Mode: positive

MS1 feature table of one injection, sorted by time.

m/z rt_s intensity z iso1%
507.280 900 2.2e1 - -
603.577 900 1.6e1 - -
158.978 900 1.6e1 - -
680.735 900 8.5e0 - -
640.572 900 8.1e0 - -
590.575 901 3.2e1 - -
530.477 901 1.5e1 - -
485.296 901 1.0e1 - -
618.614 901 2.6e1 - -
609.631 901 2.2e1 - -
125.974 901 1.5e1 - -
178.996 901 1.0e1 - -
686.677 902 1.4e1 - -
357.280 902 1.2e1 - -
101.970 902 1.1e1 - -
673.650 902 1.0e1 - -
518.468 902 1.8e1 - -
542.568 902 1.7e1 - -
574.536 903 2.9e1 - -
482.473 903 2.8e1 - -
600.566 903 1.7e1 - -
137.969 903 1.4e1 - -
504.472 903 1.4e1 - -
215.901 903 1.3e1 - -
632.622 903 3.6e1 - -
620.627 903 3.5e1 - -
110.021 903 3.0e1 - -
546.506 903 2.7e1 - -
284.920 904 5.0e1 - -
101.013 904 4.3e1 - -
554.559 904 3.0e1 - -
480.468 904 2.6e1 - -
448.267 904 2.1e1 - -
286.920 904 2.6e1 - -
156.995 904 2.0e1 - -
314.289 904 1.8e1 - -
619.603 905 2.0e1 - -
603.590 905 1.5e1 - -
680.720 905 1.2e1 - -
508.495 905 3.7e1 - -
578.578 905 3.5e1 - -
582.604 905 3.0e1 - -
611.647 905 1.6e1 - -
645.634 905 1.4e1 - -
112.969 905 1.2e1 - -
103.956 905 1.2e1 - -
478.450 906 2.0e1 - -
124.970 906 1.7e1 - -
542.224 906 1.6e1 - -
154.969 906 1.4e1 - -
510.506 906 4.2e1 - -
467.440 906 1.6e1 - -
422.395 906 1.4e1 - -
102.129 906 1.1e1 - -
443.342 906 9.1e0 - -
554.575 907 3.3e1 - -
647.633 907 1.9e1 - -
559.517 907 1.4e1 - -
601.541 907 1.2e1 - -
454.451 907 1.2e1 - -
186.984 907 5.4e1 - -
522.515 907 4.5e1 - -
634.635 907 3.2e1 - -
616.600 907 2.9e1 - -
158.974 907 2.0e1 - -
539.552 907 1.9e1 - -
674.665 907 1.8e1 - -
623.645 907 1.8e1 - -
102.510 907 1.4e1 - -
223.990 908 4.5e1 - -
548.530 908 3.5e1 - -
100.964 908 2.4e1 - -
244.895 908 2.4e1 - -
537.537 908 2.3e1 - -
553.567 908 2.3e1 - -
314.286 908 2.0e1 - -
563.543 908 2.0e1 - -
111.277 908 1.4e1 - -
580.234 908 1.3e1 - -
109.523 908 1.1e1 - -
479.441 908 1.1e1 - -
562.547 908 4.1e1 - -
660.662 908 2.2e1 - -
690.696 908 1.9e1 - -
659.644 908 1.3e1 - -
246.886 908 1.2e1 - -
187.991 908 1.1e1 - -
622.634 909 4.0e1 - -
594.615 909 3.7e1 - -
526.541 909 3.5e1 - -
610.639 909 3.3e1 - -
620.620 909 3.1e1 - -
630.618 909 2.5e1 - -
113.519 909 2.0e1 - -
113.966 909 1.9e1 - -
688.700 909 1.7e1 - -
645.652 909 1.5e1 - -
643.609 909 1.4e1 - -
137.969 909 1.4e1 - -
508.491 909 4.0e1 - -
574.548 909 3.0e1 - -
589.558 909 2.0e1 - -
618.600 910 3.5e1 - -
634.646 910 3.5e1 - -
602.590 910 2.5e1 - -
498.516 910 2.5e1 - -
631.600 910 2.2e1 - -
188.983 910 1.1e1 - -
536.537 910 5.0e1 - -
548.540 910 3.8e1 - -
552.560 910 3.7e1 - -
604.601 910 3.1e1 - -
156.996 910 2.7e1 - -
648.658 910 2.6e1 - -
593.588 910 2.3e1 - -
567.579 910 2.3e1 - -
284.916 911 4.8e1 - -
581.597 911 2.9e1 - -
537.526 911 2.7e1 - -
674.658 911 2.3e1 - -
492.466 911 2.1e1 - -
103.959 911 1.8e1 - -
124.966 911 1.7e1 - -
669.626 911 1.0e1 - -
101.510 911 5.0e1 - -
560.532 911 3.3e1 - -
465.268 911 3.2e1 - -
114.020 911 2.9e1 - -
551.554 911 2.3e1 - -
543.215 911 2.1e1 - -
614.587 911 2.1e1 - -
167.991 911 1.6e1 - -
606.610 912 5.0e1 - -
284.922 912 4.2e1 - -
138.981 912 4.0e1 - -
482.475 912 3.0e1 - -
574.559 912 2.7e1 - -
650.679 912 2.7e1 - -
183.966 912 1.3e1 - -
186.984 912 6.3e1 - -
223.996 912 4.8e1 - -
634.638 912 3.8e1 - -
632.634 912 3.3e1 - -
662.665 912 3.2e1 - -
302.987 912 2.4e1 - -
642.603 912 1.9e1 - -
613.568 912 9.1e0 - -
691.714 912 8.1e0 - -
245.888 913 5.6e1 - -
142.994 913 4.1e1 - -
594.596 913 3.6e1 - -
624.659 913 2.8e1 - -
572.528 913 2.5e1 - -
647.638 913 2.2e1 - -
592.598 913 3.9e1 - -
554.572 913 3.8e1 - -
546.524 913 3.5e1 - -
618.608 913 3.5e1 - -
117.965 913 3.4e1 - -
314.282 913 3.3e1 - -
602.568 913 3.0e1 - -
586.539 913 2.7e1 - -
630.593 913 1.9e1 - -
401.291 913 1.4e1 - -
486.502 913 1.2e1 - -
538.538 914 5.8e1 - -
165.994 914 4.8e1 - -
520.501 914 3.8e1 - -
256.920 914 3.6e1 - -
644.616 914 2.5e1 - -
313.909 914 2.2e1 - -
601.563 914 1.8e1 - -
549.510 914 1.6e1 - -
111.283 914 1.1e1 - -
304.988 914 8.1e0 - -
541.215 914 5.1e1 - -
553.567 914 2.6e1 - -
241.893 914 2.6e1 - -
605.590 914 2.4e1 - -
715.206 914 1.8e1 - -
101.972 914 1.5e1 - -
641.132 914 1.4e1 - -
245.886 915 5.6e1 - -
540.557 915 5.0e1 - -
453.790 915 3.4e1 - -
649.668 915 2.1e1 - -
523.521 915 2.0e1 - -
679.694 915 1.6e1 - -
681.717 915 1.2e1 - -
580.594 915 4.6e1 - -
616.591 915 3.3e1 - -
577.558 915 2.8e1 - -
100.964 915 2.5e1 - -
125.971 915 1.3e1 - -
554.462 916 1.3e1 - -
424.377 916 1.2e1 - -
524.536 916 4.5e1 - -
223.996 916 4.3e1 - -
636.644 916 3.5e1 - -
498.507 916 3.4e1 - -
512.528 916 3.3e1 - -
467.290 916 2.7e1 - -
532.490 916 2.3e1 - -
521.500 916 2.1e1 - -
480.470 916 2.0e1 - -
534.511 917 4.7e1 - -
630.608 917 3.0e1 - -
302.981 917 2.2e1 - -
700.686 917 1.7e1 - -
408.381 917 9.1e0 - -
490.462 917 8.2e0 - -
562.543 917 5.2e1 - -
634.633 917 4.3e1 - -
582.608 917 3.7e1 - -
563.546 917 3.1e1 - -
556.579 917 2.1e1 - -
507.479 917 1.6e1 - -
736.685 917 1.0e1 - -
103.962 918 2.0e1 - -
692.715 918 2.0e1 - -
715.225 918 1.9e1 - -
694.739 918 1.4e1 - -
663.476 918 1.0e1 - -
516.461 918 8.1e0 - -
552.558 918 5.4e1 - -
590.580 918 4.3e1 - -
520.500 918 3.8e1 - -
525.529 918 2.5e1 - -
543.207 918 2.0e1 - -
495.478 918 1.5e1 - -
519.481 918 1.5e1 - -
594.605 919 5.8e1 - -
101.011 919 4.3e1 - -
580.598 919 4.2e1 - -
636.661 919 3.8e1 - -
496.504 919 3.8e1 - -
692.698 919 2.5e1 - -
593.580 919 2.3e1 - -
665.689 919 2.1e1 - -
105.959 919 1.1e1 - -
604.599 919 4.4e1 - -
554.586 919 4.2e1 - -
596.614 919 3.8e1 - -
588.567 919 3.6e1 - -
559.145 919 3.4e1 - -
678.695 919 2.5e1 - -
575.549 919 2.4e1 - -
621.627 919 2.3e1 - -
485.307 919 2.3e1 - -
113.523 919 1.3e1 - -
165.997 920 5.0e1 - -
510.509 920 4.7e1 - -
568.590 920 4.4e1 - -
650.668 920 3.6e1 - -
649.649 920 2.9e1 - -
584.486 920 2.5e1 - -
584.626 920 1.7e1 - -
185.989 920 1.4e1 - -
507.486 920 1.2e1 - -
716.220 920 1.2e1 - -
512.527 920 3.5e1 - -
629.587 920 1.9e1 - -
580.222 920 1.2e1 - -
538.546 921 6.0e1 - -
560.525 921 3.7e1 - -
662.677 921 3.1e1 - -
548.524 921 5.6e1 - -
186.983 921 5.0e1 - -
624.653 921 3.5e1 - -
644.622 921 3.3e1 - -
674.678 921 3.3e1 1 61
453.786 921 3.2e1 - -
338.346 921 2.8e1 - -
100.963 921 2.8e1 - -
532.501 921 2.3e1 - -
579.580 922 3.2e1 - -
506.477 922 2.8e1 - -
514.542 922 1.7e1 - -
158.967 922 1.7e1 - -
385.302 922 1.3e1 - -
524.525 922 5.8e1 - -
620.618 922 4.9e1 - -
610.629 922 4.3e1 - -
646.638 922 3.4e1 - -
480.458 922 3.0e1 - -
286.910 922 2.7e1 - -
509.494 922 2.1e1 - -
450.399 922 1.3e1 - -
563.558 923 2.5e1 - -
523.515 923 2.5e1 - -
182.195 923 2.3e1 - -
651.668 923 2.2e1 - -
653.697 923 1.8e1 - -
182.966 923 6.4e1 - -
145.960 923 5.5e1 - -
552.563 923 5.5e1 - -
496.484 923 4.5e1 - -
623.637 923 2.9e1 - -
616.596 923 2.9e1 - -
630.598 923 2.5e1 - -
673.631 923 2.1e1 - -
167.991 923 1.8e1 - -
124.964 923 1.4e1 - -
146.985 924 2.7e1 - -
572.536 924 2.6e1 - -
663.661 924 2.6e1 - -
114.017 924 2.5e1 - -
656.606 924 1.9e1 - -
700.692 924 1.7e1 - -
357.267 924 1.4e1 - -
574.533 924 3.8e1 - -
591.593 924 3.5e1 - -
453.798 924 3.3e1 - -
525.532 924 2.6e1 - -
564.565 925 6.5e1 - -
582.598 925 4.4e1 1 37
544.503 925 2.2e1 - -
502.449 925 1.1e1 - -
664.481 925 9.1e0 - -
526.538 925 4.4e1 - -
568.573 925 4.1e1 - -
635.645 925 3.4e1 - -
506.497 925 2.6e1 - -
612.648 925 1.7e1 - -
499.523 925 1.5e1 - -
422.387 925 1.3e1 - -
540.568 926 5.9e1 - -
596.620 926 4.9e1 - -
607.609 926 3.1e1 - -
682.648 926 1.6e1 - -
456.462 926 1.5e1 - -
380.348 926 1.1e1 - -
730.716 926 8.1e0 - -
604.588 926 5.4e1 - -
496.498 926 4.1e1 - -
567.571 926 3.2e1 - -
535.507 926 3.0e1 - -
647.650 926 2.1e1 - -
645.632 926 2.0e1 - -
124.969 926 1.0e1 - -
578.578 927 6.0e1 - -
510.516 927 4.2e1 - -
628.603 927 3.3e1 - -
498.512 927 3.3e1 - -
338.343 927 3.0e1 - -
528.550 927 1.9e1 - -
524.533 927 5.2e1 - -
650.654 927 3.6e1 - -
593.603 927 3.5e1 - -
674.667 927 3.2e1 1 57
603.578 927 2.6e1 - -
595.597 927 2.4e1 - -
598.530 927 2.3e1 - -
673.651 927 1.8e1 - -
610.640 928 4.8e1 - -
636.652 928 4.4e1 - -
534.505 928 4.1e1 - -
518.479 928 2.5e1 - -
718.726 928 2.3e1 - -
244.895 928 2.1e1 - -
182.196 928 2.0e1 - -
495.477 928 1.4e1 - -
465.265 928 1.3e1 - -
588.560 929 4.7e1 - -
678.696 929 3.4e1 - -
537.525 929 3.0e1 - -
606.609 929 5.2e1 - -
530.477 929 1.9e1 - -
146.983 930 4.2e1 - -
624.659 930 3.7e1 - -
644.619 930 3.7e1 - -
676.690 930 2.8e1 - -
100.961 930 2.1e1 - -
622.638 930 5.5e1 - -
646.639 930 4.3e1 - -
660.659 930 3.7e1 1 62
591.582 930 2.9e1 - -
182.201 930 2.5e1 - -
241.889 930 1.6e1 - -
592.598 931 6.1e1 - -
538.546 931 6.1e1 - -
549.523 931 3.1e1 - -
510.507 931 5.1e1 - -
672.657 931 2.8e1 - -
103.961 931 2.1e1 - -
125.973 931 1.2e1 - -
562.545 932 6.3e1 - -
522.512 932 5.4e1 1 53
652.672 932 3.1e1 - -
569.599 932 2.7e1 - -
528.561 932 2.6e1 - -
587.555 932 2.4e1 - -
575.553 932 2.3e1 - -
655.605 932 2.3e1 - -
706.722 932 2.2e1 - -
357.271 932 2.0e1 - -
540.560 932 5.6e1 - -
594.613 932 5.3e1 - -
618.607 932 4.9e1 - -
582.614 932 4.6e1 - -
